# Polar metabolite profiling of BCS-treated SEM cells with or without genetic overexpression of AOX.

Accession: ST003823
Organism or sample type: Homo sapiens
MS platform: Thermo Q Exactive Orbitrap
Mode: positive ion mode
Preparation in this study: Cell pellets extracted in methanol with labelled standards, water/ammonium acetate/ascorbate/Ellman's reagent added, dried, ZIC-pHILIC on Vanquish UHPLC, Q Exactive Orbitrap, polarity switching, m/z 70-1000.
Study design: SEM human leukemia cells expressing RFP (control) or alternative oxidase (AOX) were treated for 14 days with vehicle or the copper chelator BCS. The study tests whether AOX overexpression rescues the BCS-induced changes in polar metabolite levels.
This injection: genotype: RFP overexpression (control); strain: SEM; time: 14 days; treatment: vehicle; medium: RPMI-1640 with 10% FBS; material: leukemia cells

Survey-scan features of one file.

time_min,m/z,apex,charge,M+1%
13.05,171.149,8.4e5,-,-
13.07,523.997,7.4e5,1,11
13.36,247.165,7.2e5,-,-
13.51,171.149,8.3e5,-,-
13.54,155.127,1.6e6,-,-
13.67,130.086,9.9e5,1,7
13.67,147.112,8.7e5,1,7
13.69,155.127,4.3e6,-,-
13.69,137.103,2.0e6,-,-
13.77,322.075,8.8e6,1,12
13.77,360.031,1.1e6,1,10
13.77,665.124,9.8e5,1,26
13.79,344.057,6.0e6,1,12
13.79,367.132,9.1e5,1,14
13.79,304.065,8.8e5,1,11
14.03,171.149,8.3e5,-,-
14.10,171.149,8.5e5,-,-
14.13,175.118,3.8e7,1,7
14.23,185.127,1.7e7,-,-
14.23,184.123,7.9e5,-,-
14.41,74.096,1.4e6,-,-
14.54,171.149,8.9e5,-,-
15.01,171.149,8.5e5,-,-
15.24,171.149,8.6e5,-,-
17.44,165.087,7.6e5,1,5
17.76,146.165,1.3e6,-,-
17.78,171.149,9.2e5,-,-
17.78,149.023,8.1e5,-,-
17.88,128.948,1.6e6,-,-
17.98,129.956,3.1e6,-,-
17.98,548.865,2.8e6,1,10
17.98,130.957,1.8e6,-,-
17.98,780.794,1.3e6,-,-
17.98,694.840,8.8e5,-,-
17.98,643.833,8.1e5,-,-
18.00,296.916,6.6e6,1,5
18.00,252.928,3.4e6,-,-
18.00,716.823,2.4e6,1,12
18.00,212.935,1.8e6,-,-
18.00,447.847,1.4e6,-,-
18.00,610.859,7.0e5,-,-
18.03,720.768,3.9e6,1,10
18.03,738.806,2.9e6,1,14
18.03,954.675,1.9e6,-,-
18.03,381.876,1.4e6,-,-
18.03,800.804,1.4e6,-,-
18.03,884.785,1.2e6,1,15
18.03,553.813,1.1e6,-,-
18.03,870.693,1.0e6,-,-
18.03,685.821,1.0e6,-,-
18.03,645.806,8.3e5,-,-
18.05,128.953,2.9e8,-,-
18.05,424.862,1.4e7,1,5
18.05,402.880,1.2e7,1,5
18.05,508.845,7.1e6,-,-
18.05,592.800,6.9e6,1,9
18.05,570.843,6.0e6,1,9
18.05,486.862,6.0e6,1,8
18.05,676.803,5.0e6,1,13
18.05,464.880,4.8e6,-,-
18.05,654.824,4.8e6,1,9
18.05,632.842,2.9e6,-,-
18.05,526.882,2.7e6,-,-
18.05,698.758,2.7e6,-,-
18.05,822.787,2.6e6,1,13
18.05,380.897,2.5e6,1,7
18.05,760.784,2.1e6,1,12
18.05,358.891,1.8e6,-,-
18.05,990.751,1.6e6,-,-
18.05,696.813,1.5e6,-,-
18.05,932.698,1.4e6,-,-
18.05,634.814,1.3e6,-,-
18.05,541.819,1.3e6,-,-
18.05,711.749,1.2e6,-,-
18.05,623.823,1.2e6,-,-
18.05,917.761,1.2e6,1,22
18.05,718.796,1.1e6,-,-
18.05,866.751,1.1e6,-,-
18.05,678.761,1.0e6,-,-
18.05,791.786,1.0e6,-,-
18.05,603.817,1.0e6,-,-
18.05,875.767,1.0e6,-,-
18.05,864.775,1.0e6,-,-
18.05,583.807,9.7e5,-,-
18.05,499.826,9.5e5,-,-
18.05,612.832,9.5e5,-,-
18.05,968.767,9.3e5,-,-
18.05,727.814,8.8e5,-,-
18.05,886.758,8.2e5,1,17
18.05,813.769,7.5e5,-,-
18.05,939.744,7.1e5,-,-
18.08,234.917,1.0e8,1,3
18.08,274.909,9.4e7,1,3
18.08,340.880,5.6e7,1,4
18.08,168.945,3.4e7,-,-
18.08,446.844,3.0e7,-,-
18.08,486.837,1.9e7,1,5
18.08,208.938,9.0e6,-,-
18.08,658.770,8.1e6,-,-
18.08,530.827,7.7e6,1,7
